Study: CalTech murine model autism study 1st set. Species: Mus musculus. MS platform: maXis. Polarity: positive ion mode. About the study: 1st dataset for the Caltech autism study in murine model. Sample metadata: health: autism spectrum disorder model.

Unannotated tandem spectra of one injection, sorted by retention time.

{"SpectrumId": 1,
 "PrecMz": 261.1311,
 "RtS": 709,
 "msms": [[261.1303, 100], [259.1063, 10], [233.9044, 7], [227.0602, 5], [220.8670, 30], [203.1011, 11], [202.8978, 10], [201.0136, 9], [184.8907, 9], [159.0940, 10], [131.0863, 8], [107.9664, 10], [90.9744, 8], [82.9362, 6]]}

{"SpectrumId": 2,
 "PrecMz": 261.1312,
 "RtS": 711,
 "msms": [[261.1301, 100], [238.0005, 4], [235.8756, 5], [233.8954, 4], [233.1512, 3], [228.8942, 3], [220.9889, 3], [220.8683, 4], [219.9963, 7], [150.0562, 5], [90.9766, 4], [80.9462, 9]]}

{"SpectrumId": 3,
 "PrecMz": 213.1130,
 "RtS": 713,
 "msms": [[213.1108, 100], [194.9360, 26], [167.2144, 14], [142.0769, 22], [124.8918, 17], [111.0278, 27], [108.9585, 19]]}

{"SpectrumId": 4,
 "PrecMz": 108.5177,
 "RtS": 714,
 "msms": [[97.5145, 100]]}

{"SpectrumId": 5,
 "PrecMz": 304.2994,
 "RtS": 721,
 "msms": [[304.3026, 100], [291.2572, 9], [284.8119, 9], [267.8673, 10], [262.8387, 10], [213.2239, 10], [212.2319, 31], [184.8925, 12], [163.9047, 12], [147.0144, 11], [138.9084, 13], [104.0093, 8], [90.9784, 15], [80.9490, 16]]}

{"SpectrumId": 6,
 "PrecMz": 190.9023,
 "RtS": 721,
 "msms": [[190.9039, 92], [149.1249, 62], [148.9498, 57], [107.0611, 46], [104.0042, 100], [80.9528, 41]]}

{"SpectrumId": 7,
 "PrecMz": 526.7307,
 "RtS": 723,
 "msms": [[523.7084, 13], [455.4130, 12], [371.1102, 15], [261.9038, 13], [235.1764, 10], [233.9162, 13], [224.0054, 18], [220.8715, 13], [209.9120, 15], [208.9047, 14], [200.8573, 14], [194.9977, 12], [190.8994, 100], [184.8961, 13]]}

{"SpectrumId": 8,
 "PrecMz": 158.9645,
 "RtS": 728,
 "msms": [[133.9859, 5], [114.9779, 6], [90.9756, 100], [85.0362, 9]]}

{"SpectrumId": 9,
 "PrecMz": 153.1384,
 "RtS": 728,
 "msms": [[153.1397, 100], [137.1065, 4], [123.0903, 3], [110.0658, 6]]}

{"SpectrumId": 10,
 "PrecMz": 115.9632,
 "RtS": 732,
 "msms": [[115.9617, 88], [92.9419, 56], [75.0433, 100]]}

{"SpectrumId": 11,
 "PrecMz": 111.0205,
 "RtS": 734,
 "msms": [[109.0190, 35], [108.9725, 8], [107.0105, 14], [106.0139, 100], [100.0102, 14], [98.0064, 30], [97.0099, 72], [88.0312, 6], [88.0043, 66]]}

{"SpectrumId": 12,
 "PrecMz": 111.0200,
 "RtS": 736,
 "msms": [[109.0121, 19], [107.0113, 15], [106.0170, 48], [100.0113, 38], [99.9936, 13], [97.0106, 100], [88.0013, 42], [83.9953, 10], [82.0530, 9]]}

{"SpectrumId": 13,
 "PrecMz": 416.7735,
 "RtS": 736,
 "msms": [[415.2390, 10], [284.8186, 9], [248.8469, 11], [226.9555, 16], [223.0645, 12], [190.9024, 45], [190.8680, 9], [158.9629, 10], [146.9172, 11], [129.0489, 9], [109.0977, 11], [107.9685, 16], [82.9433, 10], [80.9472, 100]]}

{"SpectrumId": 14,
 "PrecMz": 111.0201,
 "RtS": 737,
 "msms": [[109.0203, 22], [107.0139, 8], [106.0143, 22], [101.0125, 8], [100.9438, 5], [100.0131, 15], [97.0945, 5], [97.0109, 100], [96.9261, 8], [89.9978, 10], [88.0057, 19], [82.9364, 8]]}

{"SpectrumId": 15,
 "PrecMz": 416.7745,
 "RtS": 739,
 "msms": [[348.9986, 11], [282.8201, 11], [250.8609, 10], [248.9767, 9], [242.8329, 12], [238.8570, 9], [235.0388, 12], [225.8881, 15], [190.9055, 15], [144.9269, 9], [90.9761, 16], [83.0492, 11], [82.9446, 30], [80.9483, 100]]}

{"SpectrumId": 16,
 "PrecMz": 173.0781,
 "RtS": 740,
 "msms": [[173.0776, 100], [151.9337, 5], [145.0732, 6], [131.0680, 11], [130.0622, 16]]}

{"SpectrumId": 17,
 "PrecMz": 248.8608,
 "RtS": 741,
 "msms": [[247.1282, 9], [208.8269, 14], [206.1382, 11], [205.0650, 13], [193.1273, 9], [189.0469, 9], [164.9791, 9], [150.0861, 10], [148.0863, 10], [124.0872, 100], [107.9668, 11], [104.0074, 9], [82.9444, 9], [80.9472, 56]]}

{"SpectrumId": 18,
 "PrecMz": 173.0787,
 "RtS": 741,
 "msms": [[173.0771, 100], [130.0607, 12], [130.0296, 7], [120.9617, 10], [90.9802, 17]]}

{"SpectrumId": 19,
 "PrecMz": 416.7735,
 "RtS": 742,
 "msms": [[415.0409, 18], [414.2940, 11], [383.0316, 9], [352.8033, 11], [332.0152, 9], [288.9416, 16], [266.8754, 11], [247.8910, 13], [206.9013, 15], [190.9098, 16], [190.8828, 9], [184.8922, 19], [82.9445, 23], [80.9472, 100]]}

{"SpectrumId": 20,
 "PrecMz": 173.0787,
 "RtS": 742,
 "msms": [[173.0781, 100], [149.9409, 4]]}

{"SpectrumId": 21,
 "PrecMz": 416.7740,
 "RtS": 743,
 "msms": [[414.2994, 16], [387.1960, 11], [369.7868, 10], [348.2039, 9], [249.0735, 9], [248.8427, 9], [242.8564, 11], [235.1706, 9], [222.9614, 10], [198.8657, 8], [163.0036, 14], [135.0022, 10], [82.9438, 29], [80.9479, 100]]}

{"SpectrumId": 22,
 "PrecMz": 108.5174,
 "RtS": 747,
 "msms": [[108.9444, 47], [108.0815, 68], [108.0610, 65], [107.9649, 100]]}

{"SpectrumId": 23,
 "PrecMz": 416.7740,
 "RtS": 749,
 "msms": [[381.1577, 9], [273.0273, 9], [248.8618, 9], [248.1461, 9], [210.8866, 8], [208.8928, 7], [208.8301, 11], [190.9001, 17], [184.8939, 11], [180.8740, 8], [107.9583, 8], [82.9306, 7], [80.9472, 100], [80.9227, 11]]}

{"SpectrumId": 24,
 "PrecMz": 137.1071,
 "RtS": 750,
 "msms": [[137.1085, 100], [117.0535, 4], [95.8656, 11], [80.9465, 8]]}

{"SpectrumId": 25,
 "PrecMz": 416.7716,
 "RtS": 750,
 "msms": [[304.8436, 8], [300.8089, 18], [293.1034, 8], [278.9792, 10], [271.0444, 8], [248.8648, 15], [242.8478, 8], [242.8309, 9], [232.9184, 9], [216.9173, 8], [190.9024, 18], [90.9750, 29], [82.9438, 9], [80.9480, 100]]}

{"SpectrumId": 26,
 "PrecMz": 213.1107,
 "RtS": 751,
 "msms": [[213.1107, 100], [172.9195, 9], [132.0593, 8]]}

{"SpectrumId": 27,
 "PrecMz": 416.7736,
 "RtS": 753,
 "msms": [[373.2010, 15], [252.8528, 10], [249.9223, 10], [249.8652, 10], [221.0520, 15], [218.9184, 18], [216.9263, 15], [208.8992, 12], [208.0401, 11], [190.8982, 27], [184.8893, 34], [90.9755, 11], [82.9442, 20], [80.9478, 100]]}

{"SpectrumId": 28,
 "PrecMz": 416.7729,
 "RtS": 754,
 "msms": [[415.2411, 9], [414.3255, 8], [375.0196, 6], [288.9429, 6], [278.9223, 8], [250.8245, 7], [216.9194, 6], [190.9020, 14], [185.1195, 9], [184.8817, 7], [107.9689, 9], [90.9762, 14], [82.9468, 7], [80.9470, 100]]}

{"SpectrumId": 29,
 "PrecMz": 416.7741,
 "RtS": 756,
 "msms": [[393.0104, 15], [333.0113, 12], [286.8087, 12], [257.0768, 11], [256.8271, 16], [251.8579, 10], [249.0111, 11], [242.8320, 12], [206.8940, 16], [190.9047, 12], [103.0126, 10], [90.9774, 13], [82.9417, 14], [80.9478, 100]]}

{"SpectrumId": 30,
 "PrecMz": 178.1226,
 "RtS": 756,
 "msms": [[178.1249, 100], [91.0540, 13]]}

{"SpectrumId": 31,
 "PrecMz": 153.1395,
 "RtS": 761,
 "msms": [[153.1389, 100], [111.0550, 5], [97.9454, 3]]}

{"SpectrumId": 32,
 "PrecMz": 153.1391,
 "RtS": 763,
 "msms": [[153.1396, 100], [137.1055, 5], [125.0844, 4], [122.0800, 3], [115.9626, 3], [112.0869, 5]]}

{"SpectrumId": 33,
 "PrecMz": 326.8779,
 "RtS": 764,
 "msms": [[309.0267, 8], [281.8983, 9], [279.9034, 22], [261.8953, 22], [258.9331, 7], [243.9006, 10], [238.8829, 10], [235.8926, 9], [234.9022, 9], [232.8613, 8], [158.9650, 69], [132.9853, 8], [90.9767, 100], [80.9474, 7]]}

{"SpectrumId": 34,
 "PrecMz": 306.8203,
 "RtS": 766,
 "msms": [[305.3029, 48], [305.1547, 100], [291.1389, 16], [264.1672, 10], [260.8949, 11], [259.9808, 13], [223.9870, 10], [213.2415, 18], [190.0571, 15], [140.9111, 14], [138.9064, 22], [91.0544, 16], [90.9775, 65], [80.9487, 70]]}

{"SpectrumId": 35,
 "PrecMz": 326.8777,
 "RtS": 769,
 "msms": [[302.9231, 13], [286.9047, 12], [279.9072, 42], [274.9685, 12], [263.8893, 14], [261.8957, 38], [216.9202, 14], [190.8995, 10], [184.8898, 16], [159.9695, 14], [158.9659, 100], [140.0770, 16], [90.9767, 94], [80.9487, 25]]}

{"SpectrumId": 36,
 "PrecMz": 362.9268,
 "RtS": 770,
 "msms": [[361.1960, 14], [305.1691, 17], [296.8709, 14], [294.9324, 21], [280.9890, 14], [234.9629, 13], [226.9538, 100], [196.8656, 17], [192.9442, 15], [158.9633, 30], [147.0134, 13], [90.9734, 25], [82.9462, 16], [80.9430, 20]]}

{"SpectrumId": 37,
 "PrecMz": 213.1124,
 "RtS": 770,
 "msms": [[213.1135, 100], [129.0460, 10], [128.1042, 13]]}

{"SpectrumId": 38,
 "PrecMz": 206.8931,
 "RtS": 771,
 "msms": [[191.0831, 9], [189.0979, 15], [176.0823, 14], [174.9046, 12], [164.1066, 8], [148.0828, 20], [135.9694, 9], [80.9466, 100]]}

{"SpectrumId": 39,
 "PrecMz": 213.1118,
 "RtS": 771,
 "msms": [[213.1131, 100], [195.0697, 12], [194.0754, 5], [170.9898, 6], [158.0693, 10], [130.0865, 11], [80.9137, 10]]}

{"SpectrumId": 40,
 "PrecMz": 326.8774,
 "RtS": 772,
 "msms": [[279.9099, 29], [261.8934, 51], [261.8576, 18], [259.8938, 15], [258.8935, 15], [243.8905, 17], [237.9855, 14], [230.8747, 19], [188.9064, 14], [158.9623, 48], [117.9766, 14], [107.9687, 17], [90.9763, 100], [80.9472, 25]]}

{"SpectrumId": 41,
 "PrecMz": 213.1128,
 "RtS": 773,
 "msms": [[213.1149, 100], [145.0398, 13]]}

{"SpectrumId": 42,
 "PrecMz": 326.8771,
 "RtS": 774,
 "msms": [[310.2890, 11], [284.9139, 15], [281.8967, 10], [279.9056, 49], [269.9263, 13], [263.8927, 23], [261.8929, 24], [258.8843, 14], [245.8795, 10], [233.8729, 11], [191.1123, 10], [158.9646, 73], [158.0226, 14], [90.9767, 100]]}

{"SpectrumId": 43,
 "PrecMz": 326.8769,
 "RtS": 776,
 "msms": [[285.8772, 14], [285.2885, 13], [279.9146, 28], [258.8114, 14], [234.8580, 12], [233.9050, 18], [228.9078, 12], [217.8941, 13], [216.8859, 12], [211.8850, 11], [210.8869, 13], [158.9641, 63], [136.0059, 12], [90.9772, 100]]}

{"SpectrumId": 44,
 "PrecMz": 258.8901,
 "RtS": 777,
 "msms": [[257.2751, 12], [257.1983, 10], [257.1364, 9], [237.9573, 13], [212.1102, 11], [202.0437, 5], [192.8916, 8], [186.0946, 5], [178.8824, 9], [171.0034, 15], [148.0744, 12], [146.9101, 11], [137.0804, 10], [90.9771, 100]]}

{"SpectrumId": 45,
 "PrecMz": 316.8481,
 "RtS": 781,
 "msms": [[299.0977, 11], [277.1436, 11], [269.8713, 11], [258.1825, 12], [248.9283, 10], [208.8918, 18], [191.9047, 10], [190.8983, 22], [186.9048, 14], [148.9358, 13], [148.0488, 10], [107.9665, 14], [90.9776, 17], [80.9467, 100]]}

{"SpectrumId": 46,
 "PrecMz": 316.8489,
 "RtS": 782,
 "msms": [[298.2072, 9], [281.0347, 10], [275.8841, 12], [206.9020, 11], [190.8949, 17], [189.0477, 8], [166.9438, 9], [148.9313, 20], [135.9301, 10], [128.9541, 10], [98.9859, 10], [90.9719, 11], [82.9438, 17], [80.9476, 100]]}

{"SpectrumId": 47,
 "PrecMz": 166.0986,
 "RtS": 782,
 "msms": [[166.1024, 84], [164.1120, 7], [148.0869, 12], [137.9639, 16], [125.1119, 5], [124.0865, 100], [123.9445, 15], [109.0784, 11], [108.0846, 9], [107.0579, 12], [99.0926, 14], [80.9461, 22]]}

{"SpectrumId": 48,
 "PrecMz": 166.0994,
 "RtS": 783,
 "msms": [[166.0978, 100], [150.0683, 4], [149.0987, 6], [136.0990, 4], [125.0795, 4], [124.0922, 9], [123.0891, 5], [110.0649, 5], [105.9531, 4], [84.0443, 17], [80.9460, 4]]}

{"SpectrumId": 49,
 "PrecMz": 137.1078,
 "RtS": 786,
 "msms": [[137.1081, 100], [94.0611, 7]]}

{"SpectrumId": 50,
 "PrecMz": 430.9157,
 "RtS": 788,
 "msms": [[429.3165, 9], [428.3096, 16], [364.9205, 10], [362.9319, 12], [348.9717, 8], [342.7706, 12], [296.9044, 10], [242.8416, 8], [227.9497, 9], [226.9537, 100], [186.0086, 13], [158.9602, 44], [90.9767, 21], [80.9462, 22]]}

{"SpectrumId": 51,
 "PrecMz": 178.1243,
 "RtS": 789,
 "msms": [[178.1238, 100], [137.0390, 8], [135.9293, 5], [133.0020, 7], [126.9412, 16], [94.0632, 10], [82.0667, 11]]}

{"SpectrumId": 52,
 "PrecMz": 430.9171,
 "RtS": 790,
 "msms": [[429.3067, 14], [365.0217, 6], [297.1178, 8], [289.0105, 7], [230.8767, 8], [226.9511, 100], [216.9352, 6], [206.8752, 6], [184.8839, 11], [173.0536, 6], [158.9665, 11], [124.0485, 6], [107.9675, 6], [90.9749, 6]]}

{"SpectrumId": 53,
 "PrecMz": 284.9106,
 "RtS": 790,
 "msms": [[279.9042, 16], [263.8887, 14], [261.8925, 30], [249.2235, 14], [218.9167, 24], [216.9212, 100], [170.0305, 11], [160.0857, 10], [158.9622, 14], [142.9738, 13], [109.0653, 12], [90.9754, 33], [82.9445, 11], [80.9472, 69]]}

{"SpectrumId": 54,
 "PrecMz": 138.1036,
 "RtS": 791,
 "msms": [[138.1007, 100], [118.0299, 22], [94.0605, 17], [80.9479, 21]]}

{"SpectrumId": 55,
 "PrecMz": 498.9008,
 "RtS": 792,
 "msms": [[497.3952, 14], [496.8318, 12], [374.9409, 12], [298.9735, 11], [286.8542, 12], [227.9549, 18], [226.9544, 100], [218.9170, 21], [216.9260, 32], [206.8888, 11], [165.1135, 12], [158.9604, 23], [120.9867, 11], [82.9472, 18]]}

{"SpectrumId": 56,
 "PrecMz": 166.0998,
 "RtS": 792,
 "msms": [[126.0799, 8], [125.0906, 20], [125.0700, 14], [124.0873, 100], [123.0884, 10], [121.9720, 8], [110.0577, 13], [107.9680, 24], [82.9463, 6], [80.9481, 26]]}

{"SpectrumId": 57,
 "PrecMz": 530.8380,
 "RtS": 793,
 "msms": [[483.1344, 12], [397.0273, 15], [392.9055, 14], [392.8787, 12], [362.9228, 33], [280.9200, 19], [243.9423, 23], [226.9518, 100], [190.9110, 16], [190.0287, 20], [158.9644, 46], [148.9853, 15], [134.9979, 12], [90.9765, 28]]}

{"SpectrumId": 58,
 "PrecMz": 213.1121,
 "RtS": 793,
 "msms": [[213.1106, 100], [198.0845, 11], [197.0726, 14], [177.0670, 17], [170.1866, 14], [82.9455, 9]]}

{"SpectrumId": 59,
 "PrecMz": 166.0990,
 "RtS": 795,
 "msms": [[166.0974, 100], [150.0830, 5], [148.0858, 19], [125.0802, 8], [125.0648, 7], [124.8936, 5], [124.0881, 38], [123.0942, 5], [82.9445, 5]]}

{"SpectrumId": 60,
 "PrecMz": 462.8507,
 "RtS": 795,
 "msms": [[461.2789, 10], [401.2105, 12], [393.0442, 10], [378.9646, 9], [296.7736, 13], [294.9379, 11], [284.8114, 11], [227.9512, 9], [226.9532, 100], [158.9619, 60], [133.9899, 10], [107.9654, 15], [90.9757, 27], [80.9474, 19]]}

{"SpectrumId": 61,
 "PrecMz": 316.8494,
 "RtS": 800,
 "msms": [[315.2250, 7], [315.1949, 11], [315.0893, 8], [257.2790, 10], [247.9733, 8], [235.8437, 8], [227.1726, 7], [216.9269, 8], [190.9050, 16], [189.0224, 14], [148.9852, 9], [110.0859, 11], [90.9763, 21], [80.9478, 100]]}

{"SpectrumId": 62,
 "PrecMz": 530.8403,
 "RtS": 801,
 "msms": [[529.2653, 16], [528.4007, 11], [527.4036, 23], [459.0524, 11], [344.7370, 12], [329.9871, 13], [279.8717, 11], [228.9620, 12], [226.9540, 100], [218.9213, 16], [216.9244, 21], [158.9625, 23], [90.9762, 29], [80.9491, 15]]}

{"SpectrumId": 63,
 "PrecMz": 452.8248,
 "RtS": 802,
 "msms": [[407.3300, 10], [318.9092, 9], [315.1960, 9], [284.9744, 9], [226.9539, 33], [216.9236, 100], [208.8816, 14], [196.8582, 10], [189.0108, 8], [167.9239, 10], [162.9929, 13], [158.9636, 30], [90.9772, 40], [80.9484, 13]]}

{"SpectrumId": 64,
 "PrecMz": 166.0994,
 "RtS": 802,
 "msms": [[166.0994, 100], [151.0169, 9], [124.0871, 62], [123.0919, 6], [123.0753, 6], [106.9345, 8], [82.9435, 5], [81.0394, 7], [80.9460, 14], [80.9314, 6]]}

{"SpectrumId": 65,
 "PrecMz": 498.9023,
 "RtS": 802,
 "msms": [[453.0786, 15], [362.9247, 34], [320.8774, 15], [283.0027, 19], [262.9262, 17], [252.8699, 18], [236.0283, 12], [226.9815, 14], [226.9519, 100], [148.9404, 12], [92.9826, 15], [90.9753, 31], [82.9461, 24], [80.9485, 16]]}

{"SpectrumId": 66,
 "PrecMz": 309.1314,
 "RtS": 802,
 "msms": [[309.1300, 100], [292.0250, 6], [266.1183, 7], [240.9050, 6], [238.9093, 8], [191.9071, 8], [163.1214, 7], [140.8985, 12], [138.9043, 5], [128.9589, 7], [124.0836, 8], [116.9790, 11], [104.0080, 9], [80.9481, 15]]}

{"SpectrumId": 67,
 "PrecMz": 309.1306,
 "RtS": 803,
 "msms": [[309.1295, 100], [307.1564, 7], [264.8319, 7], [257.1609, 11], [252.0196, 9], [249.1527, 8], [218.0333, 10], [190.0263, 11], [184.8850, 15], [140.8933, 7], [138.9059, 7], [90.9774, 10], [82.9453, 25], [80.9416, 12]]}

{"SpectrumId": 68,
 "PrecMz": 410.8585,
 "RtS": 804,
 "msms": [[351.1570, 9], [343.0234, 8], [295.0880, 8], [291.1928, 15], [286.9390, 9], [250.8741, 8], [243.9486, 10], [218.9234, 14], [217.9327, 8], [216.9242, 100], [208.9058, 19], [206.8889, 10], [158.9686, 18], [90.9789, 14]]}

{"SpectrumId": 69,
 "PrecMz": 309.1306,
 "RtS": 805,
 "msms": [[309.1277, 100], [263.0349, 8], [262.8641, 8], [258.9167, 9], [209.1280, 8], [190.0171, 7], [186.0747, 7], [184.8937, 24], [142.8974, 10], [106.9481, 9], [90.9741, 24], [82.9735, 10], [82.9455, 18], [80.9460, 15]]}

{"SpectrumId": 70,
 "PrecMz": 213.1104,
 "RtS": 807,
 "msms": [[213.1120, 100], [171.0792, 8], [146.0819, 5]]}

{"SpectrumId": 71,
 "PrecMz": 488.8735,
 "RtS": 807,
 "msms": [[487.3242, 42], [420.8792, 17], [352.9011, 25], [285.8149, 18], [267.0606, 15], [226.9499, 100], [218.9154, 32], [216.9225, 44], [184.8877, 19], [158.9622, 19], [150.9293, 19], [90.9758, 19], [82.9456, 37], [80.9479, 17]]}

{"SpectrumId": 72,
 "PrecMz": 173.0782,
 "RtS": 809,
 "msms": [[173.0781, 100], [151.9419, 6], [130.0598, 12], [87.0422, 7]]}

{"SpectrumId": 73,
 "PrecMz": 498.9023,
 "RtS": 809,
 "msms": [[383.0190, 11], [382.9172, 9], [362.9510, 10], [298.9787, 11], [243.9378, 9], [226.9527, 100], [225.9791, 10], [216.9183, 16], [206.8933, 13], [184.8900, 12], [158.9660, 20], [135.0038, 9], [101.0742, 14], [90.9769, 12]]}

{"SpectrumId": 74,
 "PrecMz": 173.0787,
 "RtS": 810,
 "msms": [[173.0773, 100], [168.9140, 12], [130.0556, 9]]}

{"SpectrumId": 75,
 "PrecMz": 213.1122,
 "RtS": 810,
 "msms": [[213.1109, 100], [199.1260, 6], [173.0975, 6], [170.1246, 6], [154.1075, 6], [150.0818, 3], [131.0613, 8], [129.0504, 6]]}

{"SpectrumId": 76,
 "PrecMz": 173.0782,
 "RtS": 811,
 "msms": [[173.0789, 100], [148.9799, 10], [133.9313, 6], [130.0631, 13], [127.0903, 8], [90.9734, 7]]}

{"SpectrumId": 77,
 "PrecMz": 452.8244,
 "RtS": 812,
 "msms": [[283.8418, 15], [266.0487, 12], [226.9544, 34], [226.9273, 12], [219.0231, 12], [218.9203, 16], [216.9226, 100], [184.8890, 39], [176.0246, 13], [165.9819, 13], [159.1153, 13], [90.9771, 42], [82.9468, 20], [80.9482, 46]]}

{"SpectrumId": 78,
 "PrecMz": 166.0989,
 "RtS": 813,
 "msms": [[166.0992, 100], [150.0886, 8], [150.0666, 9], [148.0900, 14], [147.0932, 8], [125.0738, 17], [124.0852, 82], [124.0614, 8], [119.9782, 5], [107.0526, 15], [83.0600, 18], [82.9460, 7], [80.9508, 15]]}

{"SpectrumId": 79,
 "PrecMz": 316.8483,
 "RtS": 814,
 "msms": [[315.1718, 6], [257.0421, 7], [209.0360, 4], [195.0836, 5], [191.9073, 5], [190.9028, 4], [189.1288, 7], [151.9372, 5], [148.9310, 9], [148.0896, 6], [129.0549, 7], [90.9787, 6], [82.9450, 16], [80.9476, 100]]}

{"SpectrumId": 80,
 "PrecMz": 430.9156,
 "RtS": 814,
 "msms": [[429.1443, 12], [428.3104, 17], [315.9614, 12], [294.9367, 11], [275.0126, 12], [252.8742, 18], [230.0869, 11], [226.9527, 100], [216.9267, 20], [199.2273, 10], [184.8914, 25], [179.9026, 11], [158.9638, 32], [90.9761, 56]]}

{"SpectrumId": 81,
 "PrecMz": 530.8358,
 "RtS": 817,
 "msms": [[529.2885, 12], [464.9605, 15], [387.9822, 14], [362.9322, 47], [359.7013, 12], [296.8683, 18], [294.9460, 17], [285.8193, 16], [226.9525, 100], [192.0098, 13], [170.0299, 12], [158.9642, 70], [90.9777, 43], [80.9466, 20]]}

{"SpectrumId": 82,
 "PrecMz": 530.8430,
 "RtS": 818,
 "msms": [[528.5844, 13], [484.9373, 12], [392.8803, 12], [368.0492, 12], [362.9247, 22], [358.9132, 16], [298.9743, 13], [255.1157, 14], [226.9524, 100], [216.9231, 17], [212.9988, 12], [158.9620, 17], [120.9868, 14], [90.9769, 44]]}

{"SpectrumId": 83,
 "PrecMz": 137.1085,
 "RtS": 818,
 "msms": [[137.1072, 100], [119.0600, 5], [80.9473, 8]]}

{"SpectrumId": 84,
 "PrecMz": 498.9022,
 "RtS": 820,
 "msms": [[497.3363, 16], [430.9141, 14], [416.7849, 10], [414.0475, 14], [362.9277, 42], [361.0022, 13], [294.9337, 19], [229.0430, 14], [226.9515, 100], [216.9196, 10], [192.0320, 10], [158.9621, 26], [90.9778, 48], [82.9434, 15]]}

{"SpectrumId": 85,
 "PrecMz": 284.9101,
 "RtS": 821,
 "msms": [[283.2213, 17], [279.9147, 10], [233.9077, 11], [231.9707, 11], [218.9195, 36], [216.9228, 72], [216.0724, 14], [168.0422, 10], [143.0100, 11], [126.9653, 13], [101.0599, 10], [90.9743, 29], [82.9447, 15], [80.9479, 100]]}

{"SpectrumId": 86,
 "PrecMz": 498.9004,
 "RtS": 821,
 "msms": [[465.0226, 12], [434.7764, 7], [362.9229, 34], [338.1831, 11], [323.0060, 10], [298.9709, 10], [243.9539, 8], [226.9514, 100], [216.9193, 12], [206.8977, 8], [158.9631, 23], [94.1032, 9], [90.9762, 18], [80.9467, 16]]}

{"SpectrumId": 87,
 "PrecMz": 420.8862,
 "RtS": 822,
 "msms": [[419.1146, 17], [284.9134, 14], [267.9555, 14], [235.0930, 15], [226.9484, 100], [218.9193, 26], [217.9234, 14], [216.9234, 59], [180.8964, 15], [162.9963, 14], [158.9705, 38], [148.9366, 13], [90.9755, 54], [80.9477, 40]]}

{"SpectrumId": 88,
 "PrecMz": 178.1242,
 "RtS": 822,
 "msms": [[178.1248, 100], [171.9500, 6], [161.1050, 8], [158.9792, 7], [153.9469, 6], [119.0501, 10], [109.0772, 4]]}

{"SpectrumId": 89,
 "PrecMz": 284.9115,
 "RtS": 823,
 "msms": [[256.8907, 15], [243.1788, 7], [229.1449, 8], [227.0413, 9], [218.9193, 14], [217.9309, 7], [216.9234, 100], [203.8906, 7], [158.9627, 9], [151.0022, 7], [126.9692, 8], [90.9772, 18], [82.9422, 9], [80.9473, 27]]}

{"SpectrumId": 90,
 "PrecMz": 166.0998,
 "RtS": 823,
 "msms": [[166.0984, 100], [149.0872, 7], [149.0650, 6], [148.0836, 9], [138.0664, 4], [137.0686, 5], [133.1691, 3], [125.0892, 14], [124.0873, 40], [109.0776, 7], [82.0248, 5], [80.9513, 5]]}

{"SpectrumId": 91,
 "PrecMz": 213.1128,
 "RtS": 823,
 "msms": [[213.1139, 100], [173.0904, 4], [130.0857, 8]]}
